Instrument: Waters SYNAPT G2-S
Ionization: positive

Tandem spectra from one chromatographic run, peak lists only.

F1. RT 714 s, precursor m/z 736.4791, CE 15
+++ [50-100%]: [409.2271	476.8365	514.9800	534.1294	581.5497	636.0731	637.6232	675.9366	689.6184	711.1736	724.2407	727.9255	728.4700	734.8608]

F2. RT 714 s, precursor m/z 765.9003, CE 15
+++ [50-100%]: [89.0602	89.0634	396.7347	442.2716	491.5383	581.8394	647.7303	708.9244	727.2356	731.9676	736.6450	738.6838	755.7789	765.9028]

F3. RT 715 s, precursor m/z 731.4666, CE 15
+++ [50-100%]: [703.9462	731.4744]
++ [15-50%]: [381.2423	409.2506	464.9574	478.2953	654.9106	675.4184	689.2382	699.3923	704.6424	718.4430	720.6632	722.0251]

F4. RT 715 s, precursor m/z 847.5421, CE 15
+++ [50-100%]: [599.3824	643.7328	789.4766	789.4957	833.9528	847.5397]
++ [15-50%]: [184.0731	424.2585	479.4881	780.5505	790.4810	837.3705	842.3732	845.9132]

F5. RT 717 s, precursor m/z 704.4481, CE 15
+++ [50-100%]: [262.3282	436.9245	439.1990	567.3593	600.1096	650.3918	665.6135	686.1323	691.5956	696.9472]
++ [15-50%]: [316.1875	495.2624	516.3174	607.3783]

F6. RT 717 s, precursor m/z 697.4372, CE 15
+++ [50-100%]: [566.3490	612.2277	660.4202	664.2279	682.8316	687.6106	694.0357]
++ [15-50%]: [264.1645	431.2606	491.2910	552.1475	583.6299	613.6614	658.6688]

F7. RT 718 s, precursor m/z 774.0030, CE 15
+++ [50-100%]: [476.1172	525.8209	626.0829	654.0059	707.1274	707.4326	716.1163	774.0089]
++ [15-50%]: [514.9919	519.3042	593.3769	649.5253	729.1208	771.6401]

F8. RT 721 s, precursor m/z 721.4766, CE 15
+++ [50-100%]: [493.2556	519.0700	606.6773	648.1209	661.4408	671.2383	679.4417	698.9340	699.4359	711.2573	719.0267]
++ [15-50%]: [158.0952	612.4425	664.9318]

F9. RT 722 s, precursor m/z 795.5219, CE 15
+++ [50-100%]: [428.8618	587.8588	665.5238	690.8499	732.6714	770.1420	781.7052	784.3546	786.9156]
++ [15-50%]: [553.3530	646.6226	746.0939	748.7683	790.0628]

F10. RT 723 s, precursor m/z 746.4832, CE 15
+++ [50-100%]: [733.7953	746.4728]
++ [15-50%]: [184.0740	414.5043	529.7520	612.8708	624.6490	625.6857	679.1779	720.4695	721.2892	727.1312	735.0659	738.3298]

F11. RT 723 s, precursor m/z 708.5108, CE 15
+++ [50-100%]: [495.2663	551.3256	607.3837	663.4441	664.4542]
++ [15-50%]: [383.1394	439.2026	443.4397	496.2715	552.3240	606.5371	610.3615	635.4052	663.4595]

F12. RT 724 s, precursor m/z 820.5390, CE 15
+++ [50-100%]: [546.9548	735.2022	741.9507	771.1288	774.2388	786.2474	799.7451	800.6581	801.0526	802.8710	811.5324]
++ [15-50%]: [627.4022	694.6060	713.8204]

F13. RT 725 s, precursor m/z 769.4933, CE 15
+++ [50-100%]: [115.1142	499.7606	561.0663	630.1971	656.5269	658.5951	723.9631	728.6476	745.1331	757.8948	758.4737	759.4720	760.2885	761.9012]

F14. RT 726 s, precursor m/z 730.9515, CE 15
+++ [50-100%]: [730.9573]
++ [15-50%]: [398.7331	534.6732	543.0047	550.7634	571.0947	599.8469	605.3754	691.2375	692.7700	694.1991	694.4278	694.6622	724.4048]

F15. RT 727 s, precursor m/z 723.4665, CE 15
+++ [50-100%]: [685.4343	723.4628]
++ [15-50%]: [389.2229	428.7478	537.5740	582.3772	604.1884	635.6476	645.0322	648.9026	668.9633	695.9883	713.9510	721.2709]

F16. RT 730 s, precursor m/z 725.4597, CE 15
+++ [50-100%]: [390.7429	533.3271	567.3201	589.3533	610.8761	615.8751	685.4329	711.9359	713.4604	713.9427	715.2039	723.4697	723.6286	725.4607]

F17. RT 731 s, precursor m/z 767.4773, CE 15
+++ [50-100%]: [93.8750	184.0739	450.9633	543.9809	604.3689	654.7338	716.1805	729.4663	736.3683	746.2197	758.5632	765.7188	767.4724	767.4860]

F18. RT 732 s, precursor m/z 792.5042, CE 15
+++ [50-100%]: [558.3376	605.5781	753.7308	777.2280	790.2678]
++ [15-50%]: [589.5163	626.7004	651.5250	726.8086	752.4112	753.7986	768.4556	770.8195	792.4988]

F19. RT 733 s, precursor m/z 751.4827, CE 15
+++ [50-100%]: [126.0701	656.9034	680.6804	699.0312	701.4307	704.1816	713.9525	724.4400	728.0327	741.7939	749.1803]
++ [15-50%]: [701.9709	718.6188	739.6834]

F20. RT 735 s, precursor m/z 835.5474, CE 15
+++ [50-100%]: [184.0768	551.5975	584.8741	634.0646	693.9501	745.9556	773.1632	788.1608	800.1450	801.7072	811.3313	816.1693	822.9290]
++ [15-50%]: [827.4971]

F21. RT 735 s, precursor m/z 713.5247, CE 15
+++ [50-100%]: [681.2899	704.3040	713.5211	713.5338]
++ [15-50%]: [460.6871	507.8142	522.2980	543.8394	580.7305	619.1685	638.9564	702.4380	705.6573	711.5485]

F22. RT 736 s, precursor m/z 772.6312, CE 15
+++ [50-100%]: [184.0754	759.8206]
++ [15-50%]: [133.0871	571.3344	600.3686	619.6036	654.9005	709.9481	716.4327	719.4507	755.9945	764.1424	765.6137	772.6317]

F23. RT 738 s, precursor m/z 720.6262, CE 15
+++ [50-100%]: [321.8666	460.2938	505.0480	527.6471	568.3849	591.3734	601.1702	642.5330	685.4148	690.2531	691.7787	709.4962	715.4561	718.4483]

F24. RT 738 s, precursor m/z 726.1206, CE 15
+++ [50-100%]: [445.7685	540.8260	595.5582	595.7775	622.3977	629.9913	641.8940	647.1356	669.7389	706.2321	712.4592	718.2874]
++ [15-50%]: [397.8974	696.6117]

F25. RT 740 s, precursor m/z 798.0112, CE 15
+++ [50-100%]: [184.0730]
++ [15-50%]: [499.8003	544.8173	547.0118	578.6403	601.4758	614.1658	618.6301	688.4108	708.9338	745.9722	772.6920	787.1118	792.5065]

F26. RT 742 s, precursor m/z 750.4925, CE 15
+++ [50-100%]: [96.0279	379.3668	460.2993	477.4833	537.3301	633.3209	651.1558	664.8936	707.0474	722.9545	726.1425	730.4348	733.2612	743.2729]

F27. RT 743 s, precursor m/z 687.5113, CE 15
+++ [50-100%]: [687.5045]
++ [15-50%]: [326.7587	563.3419	626.9048	658.1050]
+ [0-15%]: [142.9401	436.4626	486.2584	509.8043	530.1917	563.3111	577.3669	634.9079	668.6757]

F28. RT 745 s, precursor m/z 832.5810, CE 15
+++ [50-100%]: [832.5787]
++ [15-50%]: [184.0733	649.5146	773.5061	774.5124	822.7244	823.3817	825.1297]
+ [0-15%]: [89.0624	651.5157	728.2864	746.2186	812.2101	816.1630]

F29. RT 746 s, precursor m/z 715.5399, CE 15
+++ [50-100%]: [715.5342]
++ [15-50%]: [272.0448	404.3538	451.8346	537.4933	554.3421	575.3559	576.8282	600.8666	625.7555	631.8707	639.0552	668.3971	701.4601]

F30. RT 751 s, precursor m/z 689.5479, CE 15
+++ [50-100%]: [689.5465]
+ [0-15%]: [379.2312	441.2840	459.9518	465.7758	493.2944	515.3096	523.8100	555.8384	562.8541	563.9650	627.8979	629.5450	667.0809]

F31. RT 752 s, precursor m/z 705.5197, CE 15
+++ [50-100%]: [705.5163]
++ [15-50%]: [553.0872	583.5165	663.1525	663.4513	677.1723]
+ [0-15%]: [397.2426	439.2064	495.2623	591.3733	607.3885	655.7552	674.9477	690.4200]

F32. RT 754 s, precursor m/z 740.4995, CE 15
+++ [50-100%]: [363.1726	419.2354]
++ [15-50%]: [151.1120	193.1608	251.0471	307.1100	364.1755	420.2378	475.2960]
+ [0-15%]: [137.0973	165.0938	221.1534	476.3010	740.5043]

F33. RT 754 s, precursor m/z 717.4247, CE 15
+++ [50-100%]: [497.2812	498.2807	717.4268]
++ [15-50%]: [441.2156	497.2732	688.4191]
+ [0-15%]: [445.9463	529.9734	592.5311	605.7244	654.0753	661.6694	671.0153	705.4381]

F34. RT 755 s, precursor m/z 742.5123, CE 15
+++ [50-100%]: [363.1690	420.2375]
++ [15-50%]: [251.0472	307.1082	364.1799	419.2302	431.2648	475.2870	475.2951	619.4652	711.2592	731.6583	732.8013	738.1411]

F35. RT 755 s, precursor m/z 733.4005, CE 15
+++ [50-100%]: [184.0762	725.6409	729.2875	733.3928]
++ [15-50%]: [432.2538	461.8712	470.7848	573.6063	621.1717	651.1230	659.0804	660.6669	698.0493	717.0435]

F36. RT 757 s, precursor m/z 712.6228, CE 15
+++ [50-100%]: [468.2884	611.2117	619.9053	628.1911	669.4128	673.9854	676.0927	686.9379	694.1053	696.2183	701.6865	707.7482	708.2993	711.0642]

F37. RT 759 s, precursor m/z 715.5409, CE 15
+++ [50-100%]: [715.5408]
++ [15-50%]: [589.8412	591.3647	627.1884	661.9161	663.6003	683.6608]
+ [0-15%]: [371.7201	470.2614	476.4698	493.5496	496.3125	504.3199	653.4135]

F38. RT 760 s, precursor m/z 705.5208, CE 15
+++ [50-100%]: [653.2116	705.5179]
++ [15-50%]: [209.1320	379.2403	431.7836	469.1088	477.2995	495.2607	513.5662	542.8005	611.3738	663.4431	677.6912	696.0693]

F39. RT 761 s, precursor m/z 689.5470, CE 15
+++ [50-100%]: [689.5513]
++ [15-50%]: [666.4045]
+ [0-15%]: [287.7032	397.2382	402.2514	534.3268	586.8693	592.0277	594.4856	640.5510	651.4174	662.9326	672.4360	683.6346]

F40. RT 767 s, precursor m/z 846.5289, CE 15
+++ [50-100%]: [786.4501	787.4515	846.5315]
+ [0-15%]: [162.9561	573.0213	662.4598	686.4339	690.4539	785.4494	785.4710	788.4658	831.8228	840.4016	844.5206]

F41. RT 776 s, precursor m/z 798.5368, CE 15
+++ [50-100%]: [798.5404]
++ [15-50%]: [184.0730	723.6053	739.4619	740.4737]
+ [0-15%]: [558.1514	577.5090	600.0137	612.6091	706.6855	741.4599	741.4855	785.8941	792.7535]

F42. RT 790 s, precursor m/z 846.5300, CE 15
+++ [50-100%]: [786.4569	787.4538	846.5293]
++ [15-50%]: [627.9059	663.4543	785.4462	844.5162]
+ [0-15%]: [184.0732	466.0180	486.0472	563.5531	569.1476	788.4523	789.4751]

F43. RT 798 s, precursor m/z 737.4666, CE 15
+++ [50-100%]: [737.4660]
++ [15-50%]: [491.8220	499.9707	635.1407	645.9059	707.2365	714.6584	723.0790	725.3647	727.0541	730.6769	732.0839	733.0639	733.3379]

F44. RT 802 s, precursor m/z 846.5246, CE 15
+++ [50-100%]: [786.4543	787.4586	846.5347]
++ [15-50%]: [785.4523	846.5150]
+ [0-15%]: [184.0749	663.4651	778.5350	788.4561	788.4767	829.2992	838.2064	844.5240	844.9405]

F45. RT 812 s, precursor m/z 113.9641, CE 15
+++ [50-100%]: [67.0344	90.0956	97.1143]
++ [15-50%]: [50.9499	56.0667	58.0201	66.0698	69.9930	79.0578	84.9118	92.9246	94.9640	96.0688	111.9672]

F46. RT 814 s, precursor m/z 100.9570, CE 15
+++ [50-100%]: [58.3954	78.8847]

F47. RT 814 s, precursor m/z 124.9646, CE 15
+++ [50-100%]: [97.7133]

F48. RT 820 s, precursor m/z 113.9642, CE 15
+++ [50-100%]: [52.0296	66.9068	66.9164	78.0519	79.9372]
++ [15-50%]: [91.9287	112.0453]

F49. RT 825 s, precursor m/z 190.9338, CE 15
+++ [50-100%]: [123.0937	128.0664]
++ [15-50%]: [107.0486	109.9418	113.9638	126.9743	132.8980	133.0734	134.9113	136.0458	149.9053	150.0471	163.0860	167.9142]

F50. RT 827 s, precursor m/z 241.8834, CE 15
+++ [50-100%]: [203.8291]
++ [15-50%]: [113.9600	113.9657	140.8726	141.9228	154.8985	162.8797	162.9153	171.9100	173.1104	175.0803	194.9211	207.8967	213.7530]

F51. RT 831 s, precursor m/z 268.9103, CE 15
+++ [50-100%]: [93.9745	132.9013	135.8727	139.8879	145.9105	150.9159	151.9163	167.8730	167.9227	185.8837	201.8658	206.8877	211.8811	266.8935]

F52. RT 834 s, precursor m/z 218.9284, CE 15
+++ [50-100%]: [103.1339	132.9066	136.9303	217.0878]
++ [15-50%]: [102.0457	135.8676	138.9643	150.9159	151.9253	166.9209	177.1013	185.9307	193.9489	196.9187]

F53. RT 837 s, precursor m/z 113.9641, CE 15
+++ [50-100%]: [91.9263	93.1070	113.9679]
++ [15-50%]: [63.0479	90.9464]

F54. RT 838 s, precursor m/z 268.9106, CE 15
+++ [50-100%]: [150.9091	153.8658	157.0264	178.8875	178.8963	198.9300	210.8799	226.9269	265.8125]
++ [15-50%]: [77.0399	182.8502	183.0239	208.8811	213.8897]

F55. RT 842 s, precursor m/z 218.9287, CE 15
+++ [50-100%]: [115.0508	132.9051	133.9123	143.0764	158.8863	162.9731	204.8315]
++ [15-50%]: [120.9523	127.0526	131.9149	134.9160	150.9157	155.8610	156.9762]

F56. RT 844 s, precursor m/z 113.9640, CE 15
+++ [50-100%]: [100.9359]
++ [15-50%]: [61.9039	64.9548	85.8696	87.9821	101.8572]

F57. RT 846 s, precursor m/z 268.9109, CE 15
+++ [50-100%]: [130.9104	140.8733	144.8658	150.9149	198.9311	210.8828	263.1653]
++ [15-50%]: [128.8727	158.8851	166.9314	171.9090	172.8652	239.8494	264.8041]

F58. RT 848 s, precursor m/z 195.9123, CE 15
+++ [50-100%]: [72.9377	113.9638	124.9387]
++ [15-50%]: [50.9530	71.9275	82.0927	95.9318	120.9562	134.1668	140.9593	144.0817	154.9920	160.1887	192.8999]

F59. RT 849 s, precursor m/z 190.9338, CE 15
+++ [50-100%]: [132.9038	133.9040	160.1522	167.9163]
++ [15-50%]: [72.9351	112.9567	114.9710	115.9348	132.9081	134.9012	135.0435	137.0560	138.9643]

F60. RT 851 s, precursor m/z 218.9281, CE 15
+++ [50-100%]: [132.9043	133.9121	137.0599	151.9237	163.9027	177.9321	188.9404]
++ [15-50%]: [60.9878	128.0627	135.0406	151.9196	156.9735	178.0770	179.9105]
